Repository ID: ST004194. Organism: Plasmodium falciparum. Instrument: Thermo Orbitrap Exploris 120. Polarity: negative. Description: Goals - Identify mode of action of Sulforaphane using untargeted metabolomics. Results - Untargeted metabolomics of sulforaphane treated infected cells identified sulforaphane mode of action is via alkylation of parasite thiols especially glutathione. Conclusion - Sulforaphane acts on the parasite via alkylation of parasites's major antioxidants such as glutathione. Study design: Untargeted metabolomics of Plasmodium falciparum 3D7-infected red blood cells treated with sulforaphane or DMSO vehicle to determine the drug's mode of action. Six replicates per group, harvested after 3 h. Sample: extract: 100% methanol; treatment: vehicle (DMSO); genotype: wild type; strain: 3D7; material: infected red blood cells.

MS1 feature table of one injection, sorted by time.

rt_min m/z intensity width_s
3.47 674.316 2.0e5 5
3.47 199.097 1.9e5 6
3.47 287.150 1.7e5 6
3.47 215.092 1.7e5 6
3.47 273.134 1.7e5 5
3.47 317.114 1.6e5 4
3.47 185.082 1.6e5 19
3.47 187.097 1.5e5 24
3.47 286.177 1.5e5 5
3.47 214.145 1.5e5 4
3.47 669.337 1.5e5 4
3.47 423.225 1.5e5 4
3.47 257.176 1.4e5 5
3.47 257.103 1.4e5 7
3.47 213.077 1.4e5 5
3.47 575.294 1.4e5 4
3.47 217.108 1.4e5 4
3.47 201.113 1.3e5 11
3.47 171.066 1.3e5 9
3.47 239.092 1.2e5 10
3.47 173.118 1.2e5 6
3.47 202.108 1.2e5 5
3.47 245.139 1.2e5 6
3.47 241.108 1.2e5 5
3.47 245.103 1.1e5 11
3.47 257.139 1.1e5 20
3.47 203.092 1.1e5 5
3.47 823.556 1.1e5 4
3.47 303.145 1.1e5 5
3.47 231.124 1.0e5 5
3.47 589.328 1.0e5 9
3.47 210.077 1.0e5 6
3.47 203.129 1.0e5 8
3.47 299.150 1.0e5 8
3.47 623.333 9.9e4 5
3.47 192.067 9.7e4 42
3.47 301.166 9.4e4 8
3.47 366.214 9.3e4 5
3.47 240.088 9.2e4 5
3.47 301.129 9.1e4 6
3.47 229.108 9.0e4 19
3.47 231.087 8.7e4 16
3.47 289.166 8.5e4 5
3.47 229.072 8.5e4 16
3.47 289.129 8.1e4 5
3.47 271.119 7.9e4 14
3.47 196.061 7.9e4 14
3.47 233.103 7.9e4 10
3.47 173.082 7.8e4 20
3.47 271.155 7.7e4 5
3.47 275.150 7.7e4 5
3.47 315.145 7.7e4 13
3.47 341.160 7.6e4 5
3.47 459.246 7.4e4 4
3.47 211.098 7.4e4 9
3.47 71.039 7.2e4 9
3.47 522.189 7.0e4 4
3.48 391.151 8.0e5 4
3.48 569.265 7.7e5 6
3.48 688.331 5.8e5 4
3.48 591.344 3.5e5 7
3.48 547.317 2.6e5 8
3.48 599.305 2.5e5 5
3.48 306.076 2.5e5 49
3.48 547.733 2.5e5 4
3.48 426.236 2.5e5 3
3.48 564.315 2.1e5 5
3.48 229.144 1.9e5 5
3.48 536.236 1.7e5 5
3.48 226.108 1.6e5 9
3.48 660.279 1.5e5 4
3.48 261.134 1.4e5 8
3.48 187.061 1.4e5 35
3.48 418.165 1.3e5 4
3.48 725.326 1.3e5 4
3.48 470.226 1.1e5 4
3.48 623.268 1.1e5 5
3.48 389.135 1.1e5 4
3.48 227.129 1.1e5 7
3.48 285.134 1.0e5 22
3.48 463.220 9.8e4 5
3.48 247.119 8.3e4 7
3.48 518.283 7.9e4 4
3.48 259.155 7.4e4 4
3.48 180.067 7.0e4 7
3.48 343.199 6.9e4 4
3.48 215.129 6.8e4 27
3.48 215.140 6.6e4 23
3.50 761.358 1.4e5 4
3.50 438.236 1.3e5 17
3.50 763.363 1.2e5 4
3.50 224.166 1.1e5 17
3.50 469.195 1.1e5 5
3.50 243.087 9.8e4 28
3.50 377.135 6.7e4 5
3.50 143.035 6.4e4 65
3.51 649.411 3.5e5 15
3.51 471.144 2.4e5 5
3.51 511.233 7.1e4 9
3.51 582.306 6.7e4 5
3.51 198.077 6.6e4 23
3.53 143.916 2.9e5 20
3.53 503.352 1.3e5 16
3.53 559.233 1.1e5 9
3.53 469.278 9.7e4 12
3.53 517.368 8.4e4 17
3.53 921.676 7.2e4 8
3.54 663.426 2.6e5 10
3.54 371.203 2.2e5 10
3.54 371.206 1.9e5 9
3.54 186.113 1.1e5 12
3.54 173.045 7.6e4 39
3.54 165.019 7.1e4 42
3.54 84.009 7.0e4 103
3.56 393.201 3.1e5 11
3.56 170.082 1.5e5 44
3.57 184.061 6.7e4 32
3.59 310.130 1.3e5 36
3.60 96.970 1.7e5 65
3.60 201.077 1.2e5 38
3.60 257.151 1.0e5 27
3.62 417.199 1.5e5 16
3.64 152.072 6.6e4 18
3.64 140.072 6.4e4 20
3.65 424.220 8.0e4 19
3.65 91.040 6.4e4 65
3.67 188.010 1.3e5 33
3.68 695.508 5.1e5 24
3.68 90.010 2.1e5 110
3.68 371.206 9.5e4 6
3.73 201.124 3.1e5 30
3.74 267.114 8.6e4 28
3.79 136.040 1.7e5 35
3.79 189.003 6.9e4 28
3.80 165.041 2.1e5 6
3.82 190.054 3.7e5 27
3.82 93.020 6.7e4 15
3.83 904.554 8.0e4 118
3.85 169.098 4.2e5 63
3.88 469.339 2.7e5 67
3.88 164.035 2.6e5 78
3.88 744.557 2.2e5 58
3.91 359.125 1.3e5 32
3.91 231.135 1.1e5 34
3.91 377.135 8.5e4 29
3.91 412.220 7.6e4 34
3.93 128.035 1.5e5 103
3.93 925.632 7.3e4 102
3.94 283.256 6.4e4 40
3.96 286.079 6.6e4 102
4.05 194.906 2.3e5 4
4.06 267.146 1.5e5 53
4.16 165.041 2.4e5 20
4.16 139.007 1.2e5 88
4.22 308.125 1.0e5 48
4.26 130.051 6.4e4 95
4.28 354.052 1.8e5 42
4.30 103.040 7.4e4 45
4.33 165.041 2.0e5 6
4.36 116.928 5.5e5 4
4.36 194.906 2.2e5 4
4.43 170.997 1.4e5 93
4.57 206.047 6.6e4 78
4.59 138.056 7.0e4 41
4.60 165.041 2.2e5 12
4.62 93.020 6.5e4 46
4.63 217.119 1.4e5 53
4.63 187.109 1.0e5 56
4.63 172.958 7.2e4 68
4.74 462.246 1.3e5 129
4.79 165.041 2.4e5 11
4.85 93.020 6.6e4 8
4.94 167.058 7.8e4 111
4.97 451.149 7.1e4 49
4.99 168.050 7.8e4 120
5.00 377.142 1.3e5 64
5.02 253.086 8.7e4 37
5.03 182.989 4.1e5 23
5.10 111.000 2.0e5 178
5.20 75.007 2.2e5 4
5.28 182.989 7.4e5 15
5.29 198.954 6.9e4 72
5.31 77.013 1.8e5 64
5.37 502.288 7.9e4 56
5.40 76.012 5.3e5 70
5.40 641.573 1.3e5 50
5.40 108.996 1.3e5 70
5.40 488.272 1.1e5 82
5.45 165.041 2.9e5 113
5.46 75.011 7.0e4 5
5.51 103.999 1.1e5 123
5.52 678.445 1.2e5 48
5.55 212.835 8.8e4 35
5.58 677.442 3.3e5 60
5.58 91.030 2.8e5 68
5.58 571.368 2.0e5 58
5.58 691.458 1.4e5 56
5.60 220.147 1.2e5 51
5.61 114.936 7.3e5 16
5.61 222.158 8.6e4 42
